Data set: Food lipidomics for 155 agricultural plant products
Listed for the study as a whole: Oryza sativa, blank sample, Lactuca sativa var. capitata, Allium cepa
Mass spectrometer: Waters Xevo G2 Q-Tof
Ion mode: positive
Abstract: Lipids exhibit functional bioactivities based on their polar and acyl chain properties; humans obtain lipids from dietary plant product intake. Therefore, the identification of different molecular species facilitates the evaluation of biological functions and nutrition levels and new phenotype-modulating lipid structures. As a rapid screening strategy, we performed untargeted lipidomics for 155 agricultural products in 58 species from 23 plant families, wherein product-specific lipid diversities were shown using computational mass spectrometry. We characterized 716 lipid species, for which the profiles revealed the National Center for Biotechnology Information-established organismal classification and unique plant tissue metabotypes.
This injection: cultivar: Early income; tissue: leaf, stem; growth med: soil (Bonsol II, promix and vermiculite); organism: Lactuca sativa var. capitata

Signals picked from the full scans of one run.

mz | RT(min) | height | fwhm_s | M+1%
566.547 | 6.76 | 3.3e2 | 2 | -
532.413 | 6.77 | 7.1e2 | 1 | -
279.156 | 6.77 | 6.8e2 | 2 | -
682.632 | 6.77 | 4.7e2 | 2 | -
780.581 | 6.77 | 4.2e2 | 3 | -
757.552 | 6.77 | 3.9e2 | 2 | -
708.662 | 6.77 | 3.8e2 | 3 | -
751.643 | 6.77 | 3.2e2 | 3 | -
700.656 | 6.77 | 3.2e2 | 4 | -
553.542 | 6.77 | 8.3e2 | 2 | -
756.538 | 6.77 | 8.0e2 | 3 | -
593.475 | 6.77 | 6.8e2 | 5 | -
1008.829 | 6.77 | 3.2e2 | 2 | -
898.724 | 6.78 | 1.1e3 | 3 | -
149.025 | 6.78 | 1.0e3 | 3 | -
908.512 | 6.78 | 7.2e2 | 2 | -
190.958 | 6.78 | 7.1e2 | 7 | -
595.480 | 6.78 | 5.7e2 | 3 | -
907.530 | 6.78 | 4.7e2 | 2 | -
568.425 | 6.78 | 4.5e2 | 10 | -
580.463 | 6.78 | 1.4e3 | 5 | -
720.662 | 6.78 | 7.2e2 | 2 | -
1008.801 | 6.78 | 6.4e2 | 1 | 60
888.752 | 6.78 | 5.1e2 | 3 | -
558.528 | 6.78 | 5.0e2 | 2 | -
736.644 | 6.78 | 4.3e2 | 2 | -
1026.802 | 6.78 | 3.4e2 | 1 | -
1024.840 | 6.78 | 3.2e2 | 3 | -
857.530 | 6.79 | 7.3e2 | 2 | -
593.464 | 6.79 | 5.5e2 | 2 | -
786.589 | 6.79 | 4.8e2 | 1 | -
749.626 | 6.79 | 1.5e3 | 8 | -
886.756 | 6.79 | 7.9e2 | 4 | -
708.636 | 6.79 | 7.5e2 | 2 | 37
1059.797 | 6.79 | 3.8e2 | 2 | -
171.137 | 6.79 | 3.3e2 | 3 | -
855.525 | 6.79 | 8.9e2 | 4 | -
697.485 | 6.79 | 5.8e2 | 1 | -
895.559 | 6.79 | 5.3e2 | 5 | -
1466.023 | 6.79 | 4.1e2 | 2 | -
701.650 | 6.79 | 3.5e2 | 5 | -
569.433 | 6.79 | 3.1e2 | 3 | -
552.433 | 6.80 | 9.1e2 | 7 | -
716.524 | 6.80 | 8.0e2 | 2 | -
553.534 | 6.80 | 7.1e2 | 2 | -
1057.788 | 6.80 | 7.0e2 | 2 | -
715.514 | 6.80 | 5.1e2 | 1 | -
783.541 | 6.80 | 5.0e2 | 2 | -
673.478 | 6.80 | 4.8e2 | 1 | -
856.510 | 6.80 | 4.4e2 | 5 | -
1026.829 | 6.80 | 4.1e2 | 5 | -
857.554 | 6.80 | 3.9e2 | 2 | -
689.492 | 6.80 | 3.1e2 | 1 | -
580.474 | 6.80 | 1.1e3 | 3 | -
1466.998 | 6.80 | 5.5e2 | 2 | -
537.436 | 6.80 | 4.5e2 | 7 | -
781.582 | 6.80 | 4.0e2 | 2 | -
568.417 | 6.80 | 3.0e2 | 4 | -
581.472 | 6.81 | 1.0e3 | 3 | 32
1008.811 | 6.81 | 7.7e2 | 4 | -
1464.012 | 6.81 | 6.5e2 | 8 | -
1024.813 | 6.81 | 5.0e2 | 2 | -
167.034 | 6.81 | 4.8e2 | 6 | -
1448.976 | 6.81 | 4.5e2 | 5 | -
750.616 | 6.81 | 1.3e3 | 3 | 26
712.487 | 6.81 | 1.0e3 | 8 | -
1057.801 | 6.81 | 8.3e2 | 2 | -
688.479 | 6.81 | 6.8e2 | 9 | -
595.493 | 6.81 | 6.0e2 | 2 | -
594.476 | 6.81 | 3.6e2 | 2 | -
846.702 | 6.81 | 3.5e2 | 6 | -
784.571 | 6.82 | 8.2e2 | 7 | -
688.488 | 6.82 | 6.4e2 | 8 | -
783.583 | 6.82 | 5.1e2 | 2 | -
392.284 | 6.82 | 4.3e2 | 7 | -
808.558 | 6.82 | 3.9e2 | 4 | -
552.423 | 6.83 | 9.9e2 | 3 | -
857.700 | 6.83 | 3.3e2 | 4 | -
885.547 | 6.83 | 3.2e2 | 4 | -
147.932 | 6.84 | 9.3e2 | 6 | -
784.533 | 6.84 | 6.1e2 | 6 | -
682.617 | 6.84 | 3.4e2 | 9 | -
899.706 | 6.85 | 6.1e2 | 7 | -
575.501 | 6.85 | 4.9e2 | 7 | -
648.619 | 6.85 | 3.9e2 | 4 | -
631.603 | 6.85 | 3.9e2 | 4 | -
554.447 | 6.85 | 3.4e2 | 3 | -
637.586 | 6.85 | 3.4e2 | 5 | -
1078.854 | 6.86 | 8.9e2 | 6 | 59
812.675 | 6.86 | 7.3e2 | 4 | -
1040.776 | 6.86 | 4.0e2 | 5 | -
695.457 | 6.86 | 3.8e2 | 6 | -
783.565 | 6.86 | 3.7e2 | 4 | -
902.519 | 6.86 | 3.7e2 | 7 | -
713.490 | 6.86 | 3.6e2 | 6 | -
787.594 | 6.86 | 3.4e2 | 7 | -
1052.859 | 6.87 | 7.2e2 | 5 | -
716.527 | 6.87 | 4.2e2 | 6 | -
952.295 | 6.87 | 3.9e2 | 3 | -
427.384 | 6.87 | 3.3e2 | 7 | -
913.257 | 6.87 | 3.2e2 | 5 | -
786.614 | 6.88 | 4.1e2 | 5 | -
784.595 | 6.88 | 3.6e2 | 5 | -
723.701 | 6.90 | 3.6e2 | 4 | -
971.534 | 6.90 | 3.6e2 | 4 | -
710.471 | 6.90 | 3.2e2 | 8 | -
155.112 | 6.90 | 3.0e2 | 4 | -
812.656 | 6.91 | 1.2e3 | 5 | -
922.690 | 6.91 | 1.1e3 | 5 | 51
829.705 | 6.91 | 1.1e3 | 6 | 67
1462.977 | 6.91 | 7.6e2 | 4 | -
552.527 | 6.91 | 7.2e2 | 5 | -
1463.958 | 6.91 | 6.5e2 | 8 | -
597.498 | 6.91 | 5.8e2 | 4 | -
169.127 | 6.91 | 4.8e2 | 4 | -
901.036 | 6.91 | 3.0e2 | 7 | -
782.578 | 6.92 | 1.1e3 | 6 | -
907.557 | 6.92 | 3.1e2 | 3 | -
1465.978 | 6.93 | 1.0e3 | 4 | -
598.617 | 6.93 | 9.2e2 | 3 | 39
1010.866 | 6.93 | 8.2e2 | 5 | -
697.473 | 6.93 | 4.4e2 | 3 | -
808.551 | 6.93 | 3.2e2 | 5 | -
902.538 | 6.93 | 8.9e2 | 7 | 78
1463.001 | 6.93 | 5.8e2 | 2 | -
874.734 | 6.93 | 5.0e2 | 6 | -
564.577 | 6.93 | 5.0e2 | 3 | -
972.533 | 6.93 | 3.5e2 | 3 | -
868.639 | 6.93 | 3.2e2 | 3 | -
714.505 | 6.93 | 1.5e3 | 30 | -
1468.001 | 6.93 | 4.9e2 | 3 | -
118.086 | 6.93 | 4.1e2 | 2 | -
170.129 | 6.94 | 1.3e3 | 9 | -
1060.842 | 6.94 | 9.1e2 | 2 | 79
1011.865 | 6.94 | 6.4e2 | 4 | -
1469.956 | 6.94 | 4.4e2 | 2 | -
1053.887 | 6.94 | 3.6e2 | 5 | -
923.773 | 6.94 | 3.2e2 | 4 | -
598.604 | 6.94 | 1.1e3 | 3 | 33
902.039 | 6.94 | 1.0e3 | 6 | -
595.485 | 6.94 | 9.2e2 | 3 | -
747.610 | 6.94 | 8.0e2 | 10 | -
901.526 | 6.94 | 6.8e2 | 7 | -
895.548 | 6.94 | 6.3e2 | 5 | -
781.546 | 6.94 | 5.6e2 | 7 | -
1463.991 | 6.94 | 5.0e2 | 1 | -
575.505 | 6.94 | 4.4e2 | 4 | -
899.750 | 6.94 | 4.4e2 | 3 | -
975.823 | 6.94 | 4.3e2 | 5 | -
582.460 | 6.94 | 4.2e2 | 5 | -
750.625 | 6.94 | 3.9e2 | 1 | -
665.614 | 6.94 | 3.8e2 | 2 | -
761.589 | 6.94 | 3.7e2 | 4 | -
1465.996 | 6.95 | 1.3e3 | 7 | -
756.547 | 6.95 | 6.6e2 | 9 | 36
1447.965 | 6.95 | 6.0e2 | 7 | -
1079.875 | 6.95 | 3.2e2 | 3 | -
896.550 | 6.95 | 6.0e2 | 3 | -
716.507 | 6.95 | 3.6e2 | 9 | -
784.577 | 6.96 | 8.0e2 | 5 | -
759.574 | 6.96 | 7.1e2 | 3 | -
1066.828 | 6.96 | 5.8e2 | 1 | -
1062.844 | 6.96 | 5.4e2 | 3 | -
713.492 | 6.96 | 4.0e2 | 1 | -
1470.983 | 6.96 | 3.7e2 | 2 | -
425.384 | 6.96 | 3.7e2 | 1 | -
976.822 | 6.96 | 3.3e2 | 2 | -
872.704 | 6.97 | 1.5e3 | 3 | -
898.726 | 6.97 | 1.2e3 | 8 | -
716.516 | 6.97 | 7.2e2 | 2 | 39
1060.822 | 6.97 | 6.9e2 | 2 | -
519.520 | 6.97 | 5.6e2 | 4 | -
767.650 | 6.97 | 4.1e2 | 2 | -
828.657 | 6.97 | 3.7e2 | 2 | 79
1445.951 | 6.97 | 3.3e2 | 3 | -
551.418 | 6.97 | 8.4e2 | 3 | -
519.508 | 6.97 | 8.0e2 | 3 | -
207.160 | 6.97 | 5.9e2 | 3 | -
520.521 | 6.97 | 4.1e2 | 3 | -
114.092 | 6.97 | 3.1e2 | 2 | -
1465.013 | 6.98 | 1.3e3 | 4 | -
607.603 | 6.98 | 1.3e3 | 4 | 59
780.550 | 6.98 | 7.7e2 | 3 | -
638.620 | 6.98 | 5.8e2 | 3 | -
171.149 | 6.98 | 5.6e2 | 4 | -
887.763 | 6.98 | 4.4e2 | 2 | -
874.597 | 6.98 | 4.3e2 | 2 | -
409.387 | 6.98 | 3.9e2 | 3 | -
665.632 | 6.98 | 3.5e2 | 3 | -
207.156 | 6.98 | 3.4e2 | 4 | -
829.697 | 6.98 | 3.1e2 | 3 | -
1465.983 | 6.98 | 1.4e3 | 2 | 51
846.294 | 6.98 | 9.5e2 | 3 | 83
149.023 | 6.98 | 9.3e2 | 9 | -
552.427 | 6.98 | 8.3e2 | 4 | -
578.588 | 6.98 | 4.1e2 | 3 | -
872.727 | 6.99 | 6.5e2 | 2 | -
783.572 | 6.99 | 5.4e2 | 8 | -
901.543 | 6.99 | 4.8e2 | 2 | -
654.651 | 6.99 | 3.9e2 | 3 | -
871.720 | 6.99 | 3.2e2 | 4 | -
784.592 | 6.99 | 7.7e2 | 1 | -
688.500 | 6.99 | 6.9e2 | 3 | -
900.760 | 6.99 | 6.6e2 | 3 | -
624.633 | 6.99 | 6.1e2 | 3 | -
608.600 | 6.99 | 6.0e2 | 4 | -
1462.989 | 6.99 | 5.5e2 | 12 | -
764.706 | 6.99 | 4.4e2 | 2 | -
885.730 | 6.99 | 3.6e2 | 2 | -
537.435 | 6.99 | 8.8e2 | 3 | -
589.595 | 6.99 | 7.9e2 | 2 | -
887.745 | 6.99 | 4.5e2 | 3 | -
535.508 | 7.00 | 9.5e2 | 4 | -
848.289 | 7.00 | 8.8e2 | 5 | -
338.340 | 7.00 | 5.2e2 | 9 | -
392.285 | 7.00 | 4.8e2 | 3 | -
786.601 | 7.00 | 4.4e2 | 7 | -
873.595 | 7.00 | 1.1e3 | 6 | -
900.776 | 7.00 | 6.7e2 | 4 | -
724.690 | 7.01 | 3.8e2 | 4 | -
727.622 | 7.01 | 3.0e2 | 4 | -
391.283 | 7.02 | 1.2e3 | 27 | -
712.491 | 7.02 | 1.1e3 | 13 | -
564.541 | 7.02 | 8.5e2 | 2 | -
578.578 | 7.02 | 7.9e2 | 6 | -
638.635 | 7.02 | 4.5e2 | 3 | -
697.478 | 7.02 | 3.2e2 | 3 | -
892.544 | 7.02 | 3.1e2 | 2 | -
893.545 | 7.03 | 1.3e3 | 10 | -
1463.978 | 7.03 | 7.4e2 | 4 | -
147.925 | 7.03 | 4.6e2 | 7 | -
871.704 | 7.03 | 4.3e2 | 3 | -
443.384 | 7.03 | 4.1e2 | 4 | -
578.597 | 7.03 | 3.6e2 | 6 | -
1011.853 | 7.04 | 1.6e3 | 7 | -
1467.004 | 7.04 | 1.4e3 | 11 | -
654.636 | 7.04 | 6.5e2 | 6 | -
756.560 | 7.04 | 4.2e2 | 5 | 57
895.564 | 7.04 | 3.6e2 | 3 | -
597.492 | 7.04 | 3.0e2 | 3 | -
747.609 | 7.05 | 1.4e3 | 7 | -
870.690 | 7.05 | 9.8e2 | 5 | -
715.504 | 7.05 | 6.3e2 | 4 | -
655.637 | 7.05 | 5.3e2 | 5 | -
916.035 | 7.05 | 4.7e2 | 6 | 133
619.619 | 7.05 | 4.4e2 | 4 | -
687.630 | 7.05 | 3.9e2 | 6 | -
807.679 | 7.05 | 3.5e2 | 4 | -
575.554 | 7.05 | 3.4e2 | 5 | -
191.106 | 7.05 | 3.3e2 | 4 | -
1052.880 | 7.05 | 3.3e2 | 5 | -
205.195 | 7.05 | 3.2e2 | 6 | -
941.655 | 7.06 | 1.5e3 | 8 | -
561.559 | 7.06 | 1.0e3 | 6 | -
1468.032 | 7.06 | 6.8e2 | 5 | -
898.707 | 7.06 | 5.6e2 | 6 | -
808.550 | 7.06 | 4.4e2 | 5 | -
874.587 | 7.06 | 4.1e2 | 3 | -
659.595 | 7.06 | 3.5e2 | 7 | -
888.764 | 7.07 | 1.6e3 | 6 | 78
898.740 | 7.07 | 5.0e2 | 10 | -
784.608 | 7.07 | 3.2e2 | 5 | -
897.044 | 7.07 | 3.1e2 | 6 | -
1467.999 | 7.09 | 1.2e3 | 13 | -
690.497 | 7.09 | 1.2e3 | 10 | -
1016.788 | 7.09 | 9.1e2 | 3 | -
509.355 | 7.09 | 8.0e2 | 3 | -
1012.851 | 7.09 | 7.9e2 | 5 | -
759.569 | 7.09 | 7.4e2 | 5 | -
698.491 | 7.09 | 5.7e2 | 7 | -
895.546 | 7.09 | 5.4e2 | 9 | -
697.464 | 7.09 | 3.5e2 | 4 | -
612.600 | 7.09 | 3.0e2 | 6 | -
1449.991 | 7.09 | 3.0e2 | 8 | -
576.573 | 7.10 | 1.6e3 | 5 | 47
883.699 | 7.10 | 9.2e2 | 4 | 69
575.514 | 7.10 | 6.2e2 | 8 | -
1015.776 | 7.10 | 5.9e2 | 5 | -
149.935 | 7.10 | 5.6e2 | 3 | -
826.688 | 7.10 | 5.3e2 | 4 | -
868.671 | 7.10 | 5.0e2 | 5 | -
559.545 | 7.10 | 4.5e2 | 7 | -
596.480 | 7.10 | 4.4e2 | 5 | -
203.175 | 7.10 | 3.9e2 | 6 | -
177.162 | 7.10 | 3.4e2 | 5 | -
841.678 | 7.11 | 1.3e3 | 4 | -
817.609 | 7.11 | 1.0e3 | 6 | -
784.560 | 7.11 | 8.8e2 | 4 | -
237.111 | 7.11 | 6.7e2 | 4 | -
798.648 | 7.11 | 6.1e2 | 3 | -
905.523 | 7.11 | 5.0e2 | 6 | -
868.711 | 7.11 | 4.8e2 | 6 | -
831.664 | 7.12 | 1.3e3 | 6 | 37
840.704 | 7.12 | 1.1e3 | 7 | -
760.594 | 7.12 | 8.3e2 | 3 | -
645.495 | 7.12 | 5.4e2 | 5 | -
943.739 | 7.12 | 5.1e2 | 4 | -
552.426 | 7.12 | 5.0e2 | 6 | -
896.543 | 7.12 | 4.8e2 | 11 | -
929.745 | 7.12 | 4.5e2 | 5 | -
715.523 | 7.12 | 4.0e2 | 5 | -
673.484 | 7.13 | 8.6e2 | 6 | -
941.670 | 7.13 | 5.5e2 | 5 | -
565.554 | 7.13 | 4.5e2 | 2 | -
780.628 | 7.13 | 3.7e2 | 5 | -
690.521 | 7.14 | 1.1e3 | 9 | -
860.565 | 7.14 | 8.5e2 | 7 | -
893.538 | 7.14 | 7.1e2 | 7 | -
650.647 | 7.14 | 6.3e2 | 5 | -
581.475 | 7.14 | 5.1e2 | 6 | -
785.566 | 7.14 | 4.8e2 | 5 | -
842.675 | 7.14 | 4.1e2 | 4 | -
1467.023 | 7.15 | 1.1e3 | 6 | -
896.657 | 7.15 | 5.1e2 | 4 | -
327.306 | 7.15 | 4.6e2 | 5 | -
1463.996 | 7.15 | 3.1e2 | 6 | -
392.286 | 7.16 | 4.2e2 | 10 | -
1447.944 | 7.16 | 3.1e2 | 4 | -
690.508 | 7.17 | 1.5e3 | 9 | -
784.575 | 7.17 | 9.9e2 | 7 | -
918.767 | 7.17 | 6.5e2 | 3 | -
1020.834 | 7.17 | 4.8e2 | 3 | -
129.101 | 7.17 | 3.8e2 | 12 | -
1466.049 | 7.18 | 4.9e2 | 5 | -
1010.868 | 7.18 | 4.3e2 | 5 | -
1006.804 | 7.18 | 4.1e2 | 5 | -
760.564 | 7.18 | 3.1e2 | 7 | -
537.436 | 7.19 | 1.2e3 | 5 | -
1468.022 | 7.19 | 7.2e2 | 6 | -
895.688 | 7.19 | 5.0e2 | 4 | -
630.586 | 7.19 | 4.5e2 | 6 | -
719.465 | 7.19 | 3.7e2 | 4 | -
902.032 | 7.20 | 1.1e3 | 5 | -
575.509 | 7.20 | 4.5e2 | 5 | -
915.562 | 7.20 | 3.7e2 | 6 | -
167.038 | 7.20 | 3.2e2 | 5 | -
901.025 | 7.21 | 9.5e2 | 6 | -
609.612 | 7.21 | 8.5e2 | 4 | -
149.934 | 7.21 | 6.3e2 | 8 | -
900.543 | 7.21 | 4.6e2 | 6 | -
759.553 | 7.21 | 4.6e2 | 2 | -
580.471 | 7.21 | 3.9e2 | 5 | -
916.529 | 7.21 | 3.0e2 | 5 | -
758.579 | 7.21 | 1.6e3 | 7 | -
893.549 | 7.21 | 1.2e3 | 6 | -
870.694 | 7.21 | 4.6e2 | 11 | -
916.548 | 7.22 | 4.7e2 | 7 | -
896.541 | 7.22 | 4.6e2 | 7 | -
543.493 | 7.23 | 6.7e2 | 10 | -
760.577 | 7.23 | 5.3e2 | 6 | -
338.340 | 7.23 | 3.9e2 | 7 | -
840.709 | 7.25 | 7.2e2 | 5 | -
893.563 | 7.25 | 6.2e2 | 6 | -
551.430 | 7.25 | 5.5e2 | 11 | -
698.673 | 7.25 | 4.5e2 | 5 | -
878.710 | 7.25 | 4.3e2 | 5 | -
830.659 | 7.25 | 3.4e2 | 4 | -
651.407 | 7.26 | 1.1e3 | 6 | 32
598.568 | 7.26 | 7.3e2 | 6 | -
598.582 | 7.27 | 8.8e2 | 6 | -
534.424 | 7.27 | 7.1e2 | 5 | -
565.546 | 7.28 | 7.8e2 | 15 | -
712.482 | 7.28 | 6.9e2 | 6 | -
553.428 | 7.28 | 5.7e2 | 5 | -
916.056 | 7.28 | 4.0e2 | 7 | -
338.352 | 7.28 | 3.0e2 | 5 | -
653.399 | 7.29 | 8.2e2 | 3 | -
871.702 | 7.29 | 4.5e2 | 4 | -
139.125 | 7.29 | 3.1e2 | 6 | -
782.579 | 7.30 | 8.3e2 | 4 | -
147.928 | 7.30 | 7.7e2 | 5 | -
1039.893 | 7.30 | 6.9e2 | 3 | -
688.492 | 7.30 | 5.7e2 | 11 | -
982.154 | 7.30 | 4.3e2 | 5 | -
1468.013 | 7.32 | 6.9e2 | 3 | -
710.485 | 7.32 | 3.2e2 | 7 | -
542.494 | 7.32 | 3.1e2 | 5 | -
1038.893 | 7.33 | 1.0e3 | 6 | 74
902.066 | 7.33 | 3.9e2 | 3 | -
534.417 | 7.34 | 9.0e2 | 4 | -
747.604 | 7.34 | 8.4e2 | 3 | -
889.544 | 7.34 | 6.5e2 | 8 | 163
622.615 | 7.34 | 4.6e2 | 8 | -
724.672 | 7.34 | 3.5e2 | 4 | -
167.034 | 7.34 | 3.2e2 | 7 | -
752.683 | 7.34 | 3.1e2 | 12 | -
890.551 | 7.34 | 4.9e2 | 7 | -
830.719 | 7.34 | 3.4e2 | 4 | -
780.552 | 7.35 | 6.9e2 | 10 | -
629.578 | 7.35 | 4.5e2 | 6 | -
695.458 | 7.35 | 4.4e2 | 3 | -
783.557 | 7.35 | 3.8e2 | 3 | -
1080.906 | 7.35 | 3.6e2 | 6 | -
714.500 | 7.36 | 1.3e3 | 3 | -
790.694 | 7.36 | 7.3e2 | 3 | -
829.698 | 7.36 | 6.2e2 | 10 | -
760.587 | 7.36 | 5.6e2 | 4 | -
392.282 | 7.36 | 4.8e2 | 2 | -
665.624 | 7.36 | 4.1e2 | 7 | -
188.958 | 7.37 | 6.4e2 | 22 | -
